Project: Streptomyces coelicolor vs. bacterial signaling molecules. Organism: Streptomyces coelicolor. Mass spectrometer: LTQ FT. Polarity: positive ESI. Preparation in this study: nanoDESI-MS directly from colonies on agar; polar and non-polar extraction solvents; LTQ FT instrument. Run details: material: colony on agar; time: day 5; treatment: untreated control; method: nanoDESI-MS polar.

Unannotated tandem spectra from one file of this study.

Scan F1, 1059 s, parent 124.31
++++ 70-100%: m/z 94.84
+++ 30-70%: m/z 69.80,82.91,95.90
++ 10-30%: m/z 80.89,81.86,100.84,105.83
+ 0-10%: m/z 56.87,66.88,78.99,83.90,96.88,106.96,112.29

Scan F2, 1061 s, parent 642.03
++++ 70-100%: m/z 622.99
++ 10-30%: m/z 453.03,624.08
+ 0-10%: m/z 393.16,454.13,495.33,510.24,513.19,521.19,526.37,527.24,544.30,545.28,551.37,567.24,568.06,568.88,579.23,580.21,581.14,597.09,598.25,605.10,606.25,610.74,611.52,613.42,618.23,622.36,625.23,632.05

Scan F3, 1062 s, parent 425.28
++++ 70-100%: m/z 236.96,406.22,407.23
+++ 30-70%: m/z 266.07,310.10,365.04
++ 10-30%: m/z 264.97,282.11,334.42,378.21,379.22,380.20,381.29,392.21,415.20,415.73,416.44
+ 0-10%: m/z 215.10,236.06,328.20,335.06,357.05,358.45,364.22,366.08,382.17,383.06,388.12,389.00,393.15,393.88,394.49,396.21,402.04,408.25,409.12

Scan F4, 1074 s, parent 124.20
++++ 70-100%: m/z 94.85
++ 10-30%: m/z 80.81,81.78,82.79
+ 0-10%: m/z 66.95,69.90,95.96,97.08,99.85,100.84,105.89,106.95,111.51

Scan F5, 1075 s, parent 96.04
++++ 70-100%: m/z 66.78
+++ 30-70%: m/z 76.80
++ 10-30%: m/z 54.90,67.78,83.22
+ 0-10%: m/z 52.87,53.82,68.79,74.31,77.83,78.95,80.93,83.88,91.01

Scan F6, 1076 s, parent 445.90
++++ 70-100%: m/z 427.09
+++ 30-70%: m/z 299.18,428.10,435.74,436.56
++ 10-30%: m/z 325.15,330.20,348.19,354.76,366.98,385.03,386.05,399.01,400.06,401.11,409.18,429.17
+ 0-10%: m/z 229.07,245.12,283.10,298.21,310.20,316.13,328.22,356.18,371.28,372.14,377.09,388.16,389.29,402.21,407.06,410.22,414.68,422.47,426.04

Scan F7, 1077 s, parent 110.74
++++ 70-100%: m/z 92.84
+++ 30-70%: m/z 82.81
++ 10-30%: m/z 81.80
+ 0-10%: m/z 66.86,67.91,68.93,78.90,83.96,91.85,93.89

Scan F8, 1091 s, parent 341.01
++++ 70-100%: m/z 323.16
+++ 30-70%: m/z 256.97,305.28
++ 10-30%: m/z 217.02,322.07
+ 0-10%: m/z 186.17,196.14,200.21,209.99,212.02,214.18,226.11,227.19,228.23,241.13,242.29,244.11,249.51,256.23,270.33,280.12,281.14,283.16,284.29,294.23,295.23,297.09,299.12,303.30,310.14,311.09,316.87,324.12,324.99,330.87,331.54

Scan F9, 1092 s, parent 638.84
++++ 70-100%: m/z 301.08,620.18,621.12
+++ 30-70%: m/z 602.08,619.33
++ 10-30%: m/z 262.13,360.48,477.19,491.11,506.15,507.21,522.32,524.31,537.46,570.18,570.94,577.43,578.22,579.12,579.77,590.18,592.17,593.17,594.13,595.26,596.31,603.25,608.45,609.37,615.77,622.32
+ 0-10%: m/z 509.35,525.18,540.23,580.32,581.38

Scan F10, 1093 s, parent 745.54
++++ 70-100%: m/z 726.18,727.13
++ 10-30%: m/z 402.16,426.30,598.18,599.09,626.28,629.20,671.97,700.33,701.34,709.33,728.07
+ 0-10%: m/z 319.33,401.36,544.40,564.15,565.05,573.74,582.31,597.21,616.28,617.41,625.22,631.22,647.22,655.28,670.94,684.36,685.06,687.36,708.28,715.06,723.26,729.24,730.10

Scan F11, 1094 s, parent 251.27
++++ 70-100%: m/z 190.93,223.07,232.98,233.96
+++ 30-70%: m/z 135.94,165.98
++ 10-30%: m/z 96.78,109.95,137.91,178.07,189.89,203.95,205.09,206.02,207.15,208.99,222.07,232.02,234.96,241.88
+ 0-10%: m/z 80.95,121.93,133.94,137.02,138.91,152.92,153.97,194.08,194.97,214.10,215.19,220.06,224.00,235.58,240.99,244.70

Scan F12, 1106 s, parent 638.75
++++ 70-100%: m/z 619.15,620.03,621.19
++ 10-30%: m/z 283.39,491.08,506.37,507.18,564.06,577.25,593.32,594.20,595.23,602.23,608.28,622.38,628.33
+ 0-10%: m/z 262.01,311.51,373.19,391.19,439.33,476.96,483.41,492.23,509.32,522.37,538.74,564.95,572.85,578.08,579.09,581.28,582.27,589.44,607.45,608.98

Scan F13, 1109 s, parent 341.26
++++ 70-100%: m/z 323.17
+++ 30-70%: m/z 305.27
++ 10-30%: m/z 217.00,257.03,322.14,324.18,325.03
+ 0-10%: m/z 171.04,179.17,191.03,199.14,209.13,210.78,227.01,228.15,230.00,242.05,251.27,258.00,270.18,280.08,284.13,296.22,297.04,303.50,304.14,306.00,311.05,325.87,333.15

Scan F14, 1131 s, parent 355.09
++++ 70-100%: m/z 336.09,337.03
++ 10-30%: m/z 264.10,273.00,337.95
+ 0-10%: m/z 129.00,130.02,147.09,148.04,156.05,174.02,189.99,191.09,192.02,208.95,225.09,226.10,239.27,240.31,241.13,254.13,264.64,293.22,295.28,307.96,309.14,310.25,311.11,312.05,319.25,326.27,327.10,339.22,345.25,346.03,346.78

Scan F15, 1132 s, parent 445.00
++++ 70-100%: m/z 426.17
+++ 30-70%: m/z 427.21
++ 10-30%: m/z 244.17,329.13,354.19,384.01,385.02,400.22,428.24,434.73,435.41
+ 0-10%: m/z 265.22,283.10,297.07,298.09,304.03,313.10,316.22,325.19,348.18,354.99,376.00,378.16,381.46,387.29,398.01,399.20,401.12,402.35,408.21,409.24,412.28,413.92,415.45,429.25,436.34

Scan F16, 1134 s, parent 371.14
++++ 70-100%: m/z 352.12,353.04
++ 10-30%: m/z 208.10,241.09,281.05,301.08,310.05,326.22,353.97,361.42
+ 0-10%: m/z 189.86,190.38,223.05,224.00,235.00,238.27,242.22,250.17,251.12,252.27,255.28,256.03,265.15,304.35,324.11,325.23,327.08,329.14,334.16,335.17,340.09,342.01,343.22,349.38,355.24,356.41

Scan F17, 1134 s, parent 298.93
++++ 70-100%: m/z 135.91
+++ 30-70%: m/z 281.11
++ 10-30%: m/z 163.01,270.87,280.14
+ 0-10%: m/z 96.91,137.05,144.91,169.04,207.78,226.99,244.87,252.90,254.13,255.12,256.00,257.10,270.06,272.23,282.10,289.40

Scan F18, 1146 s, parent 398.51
++++ 70-100%: m/z 382.22
+++ 30-70%: m/z 379.23,380.20,381.19
++ 10-30%: m/z 200.97,240.04,241.06,250.14,254.08,352.23,353.19,365.36,369.32
+ 0-10%: m/z 161.00,161.99,162.99,206.94,239.03,242.15,251.10,252.01,253.13,255.01,263.21,270.05,284.10,298.06,330.39,340.75,354.25,355.07,366.31,370.34,383.33,384.36,388.68

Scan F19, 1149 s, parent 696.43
++++ 70-100%: m/z 596.27
+++ 30-70%: m/z 678.31
++ 10-30%: m/z 597.32,677.40,679.29
+ 0-10%: m/z 496.40,580.49,595.00,633.75,634.33

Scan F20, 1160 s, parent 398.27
++++ 70-100%: m/z 379.12,380.16,382.28
+++ 30-70%: m/z 369.33
++ 10-30%: m/z 201.07,206.89,241.11,251.17,353.20,365.30,381.17,388.75
+ 0-10%: m/z 160.89,162.07,162.93,195.06,239.13,240.10,242.11,250.19,253.11,254.26,255.15,269.00,283.09,284.04,330.29,337.05,340.64,352.25,354.26,355.24,361.19,368.35,370.34,388.12

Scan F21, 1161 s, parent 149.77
++++ 70-100%: m/z 130.89
+++ 30-70%: m/z 120.87,132.02
++ 10-30%: m/z 102.91,107.95,132.99
+ 0-10%: m/z 92.90,101.91,103.86,104.95,106.96,109.00,119.92,121.96,125.99,134.05

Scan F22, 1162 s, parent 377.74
++++ 70-100%: m/z 237.04,238.05,320.08,359.07,360.12,363.22
+++ 30-70%: m/z 229.95,239.12,252.17,278.12,281.05,292.13,295.18,306.12,321.20,334.28,349.17,361.25
++ 10-30%: m/z 161.08,175.08,216.13,217.08,231.01,251.17,253.13,264.09,279.15,293.06,294.25,307.21,308.15,319.09,332.06,335.27,348.13,350.28

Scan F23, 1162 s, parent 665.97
++++ 70-100%: m/z 523.13,605.25,647.23
+++ 30-70%: m/z 619.25,648.20
++ 10-30%: m/z 423.06,465.22,476.18,480.11,493.21,520.09,524.16,538.22,549.29,550.25,567.22,590.22,606.26,620.30,623.30,646.30,649.32
+ 0-10%: m/z 338.01,341.15,381.21,451.17,463.23,477.16,505.28,507.21,522.27,525.15,551.26,591.25,603.25,621.37

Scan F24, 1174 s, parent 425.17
++++ 70-100%: m/z 392.18,406.26
+++ 30-70%: m/z 407.22
++ 10-30%: m/z 237.01,393.20,409.25
+ 0-10%: m/z 176.97,188.11,188.94,191.02,192.17,256.02,265.22,266.12,281.99,310.09,316.16,357.30,358.66,364.18,365.18,366.12,367.19,374.40,375.36,378.14,379.20,380.20,381.25,382.47,394.26,396.26,397.28,408.20,410.26,416.00

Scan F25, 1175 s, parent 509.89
++++ 70-100%: m/z 392.28
+++ 30-70%: m/z 329.07,475.08,491.12
++ 10-30%: m/z 393.26,476.16,492.15
+ 0-10%: m/z 208.98,251.01,295.07,311.05,330.01,331.08,362.05,364.12,365.13,388.11,419.07,420.32,445.18,449.98,457.25,477.24,490.28,493.14,499.67

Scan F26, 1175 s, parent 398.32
++++ 70-100%: m/z 379.18,380.14,382.14
+++ 30-70%: m/z 369.22,381.12
++ 10-30%: m/z 162.90,201.10,206.92,240.09,241.14,250.11,352.23,353.23,365.26
+ 0-10%: m/z 160.89,161.99,236.03,239.13,242.06,251.14,254.10,255.05,269.01,269.91,288.13,298.16,330.23,337.17,351.35,354.17,355.39,361.23,367.06,383.28,388.17,388.76

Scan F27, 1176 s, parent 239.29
++++ 70-100%: m/z 222.09
+++ 30-70%: m/z 83.83,209.96,211.03
++ 10-30%: m/z 91.79,170.99,195.01,220.01,220.94
+ 0-10%: m/z 80.91,92.91,94.99,96.86,97.84,108.94,118.87,123.04,126.05,133.05,144.88,145.93,146.91,150.96,192.98,194.08,196.03,197.04,198.05,209.09,211.99,218.07,223.00,224.03,225.04,226.75,229.87

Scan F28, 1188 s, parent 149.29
++++ 70-100%: m/z 129.88
++ 10-30%: m/z 101.88,130.86
+ 0-10%: m/z 119.88,120.89,131.88

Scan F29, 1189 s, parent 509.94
++++ 70-100%: m/z 392.28
+++ 30-70%: m/z 328.96,475.15,491.03
++ 10-30%: m/z 364.08,476.13,492.05
+ 0-10%: m/z 208.97,251.08,295.06,310.98,330.07,331.04,362.88,365.21,382.26,388.22,393.32,418.94,445.11,449.16,450.08,457.23,463.16,464.06,465.28,466.24,474.00,477.19,487.37,493.08,501.18

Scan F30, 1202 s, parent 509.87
++++ 70-100%: m/z 392.28,475.15
+++ 30-70%: m/z 329.11,491.05
++ 10-30%: m/z 364.10,393.30,476.16,492.10
+ 0-10%: m/z 208.94,239.04,250.99,295.11,311.07,330.05,331.14,337.59,362.12,363.06,365.16,381.17,388.09,418.88,420.08,445.26,446.19,449.00,449.91,463.02,465.19,473.14,477.15,488.26,490.07,493.07,499.67,500.96

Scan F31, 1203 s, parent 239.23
++++ 70-100%: m/z 222.11
+++ 30-70%: m/z 83.84,91.81,209.94,210.96
++ 10-30%: m/z 97.85,170.98,195.02,220.01,221.01,222.99,225.00
+ 0-10%: m/z 80.88,82.92,84.92,92.87,94.93,108.91,111.91,118.90,122.98,126.04,144.93,145.86,146.93,150.96,170.06,193.05,193.96,196.03,197.07,208.82,212.11,218.00,224.05,226.82

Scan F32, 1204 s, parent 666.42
++++ 70-100%: m/z 566.28,637.27
++ 10-30%: m/z 565.32,567.42,638.47
+ 0-10%: m/z 258.23,298.86,328.33,337.22,341.18,353.05,354.14,366.32,383.27,391.31,392.41,412.31,421.10,422.18,423.35,438.04,447.96,465.27,500.09,518.50,524.09,538.24,549.42,550.33,579.44,580.28,590.31,619.51,622.05,647.17,648.17

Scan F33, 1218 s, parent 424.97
++++ 70-100%: m/z 406.21
+++ 30-70%: m/z 392.22,407.24
++ 10-30%: m/z 236.96,409.30
+ 0-10%: m/z 177.09,191.01,256.11,265.08,266.07,281.92,310.15,316.28,334.10,357.19,358.26,363.42,364.14,365.12,366.18,375.27,378.22,379.31,380.22,381.28,388.04,389.13,393.26,394.28,396.24,397.39,401.91,408.21,410.28,414.77,415.48

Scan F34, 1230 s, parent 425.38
++++ 70-100%: m/z 392.22,406.20
+++ 30-70%: m/z 407.23
++ 10-30%: m/z 237.01,393.20,408.17,409.24
+ 0-10%: m/z 176.90,188.08,190.96,201.08,256.11,264.16,265.02,266.05,282.08,310.03,316.27,357.21,358.12,364.13,365.13,367.47,375.30,378.24,379.18,380.23,381.20,382.28,389.02,394.00,396.18,397.18,410.27,415.22,416.00

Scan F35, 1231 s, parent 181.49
++++ 70-100%: m/z 164.88
+++ 30-70%: m/z 118.87,139.83
++ 10-30%: m/z 124.90,135.93,152.93,153.92,162.91,163.92
+ 0-10%: m/z 69.80,84.02,96.94,97.96,109.89,111.98,119.94,121.93,125.94,134.99,136.95,137.88,138.99,140.85,150.86,151.83,154.98,157.91,158.72,160.19,160.91,161.71,167.05,169.20,170.30,171.89,172.57

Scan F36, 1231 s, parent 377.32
++++ 70-100%: m/z 237.04,358.08,359.10
+++ 30-70%: m/z 229.91,238.04,306.14,320.12,334.18,348.20,360.12
++ 10-30%: m/z 217.13,226.15,235.97,239.22,250.12,251.04,252.11,264.14,277.04,278.12,279.15,292.11,294.29,295.16,305.16,307.18,309.13,319.31,321.15,331.10,333.05,335.20,349.22,350.28,361.20,363.36

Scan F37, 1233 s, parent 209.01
++++ 70-100%: m/z 148.96
+++ 30-70%: m/z 181.21
++ 10-30%: m/z 111.95,125.04,136.13,163.95,166.80,180.01,191.27
+ 0-10%: m/z 97.04,146.91,199.59

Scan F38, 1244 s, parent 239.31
++++ 70-100%: m/z 222.08
+++ 30-70%: m/z 83.85,91.87,210.00,211.01,220.99
++ 10-30%: m/z 94.99,97.83,170.99,194.97,196.04,220.01,223.02,224.99
+ 0-10%: m/z 80.86,84.93,90.87,92.85,96.93,108.89,118.89,123.01,125.94,144.89,145.91,146.93,150.86,192.99,194.03,197.00,198.10,209.00,212.01,217.96,223.95,226.76

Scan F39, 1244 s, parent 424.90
++++ 70-100%: m/z 392.19,406.26
++ 10-30%: m/z 407.21,409.27
+ 0-10%: m/z 177.07,187.05,191.05,204.99,223.99,237.00,256.16,265.08,266.09,282.06,309.17,310.15,316.20,357.18,363.13,364.12,365.35,367.08,375.09,378.09,379.16,380.10,381.27,393.31,394.06,396.18,397.33,405.63,408.23,410.21,414.74,415.51

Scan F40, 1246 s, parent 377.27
++++ 70-100%: m/z 229.97,237.01,320.17,334.12,359.07,360.20
+++ 30-70%: m/z 217.04,238.06,278.22,292.05,295.08,306.15,348.09,357.96
++ 10-30%: m/z 161.02,216.07,226.07,236.04,239.09,250.13,252.06,264.06,278.99,281.13,293.04,294.12,307.13,309.20,321.20,333.21,346.32,349.18,350.26,361.22,362.25,363.25
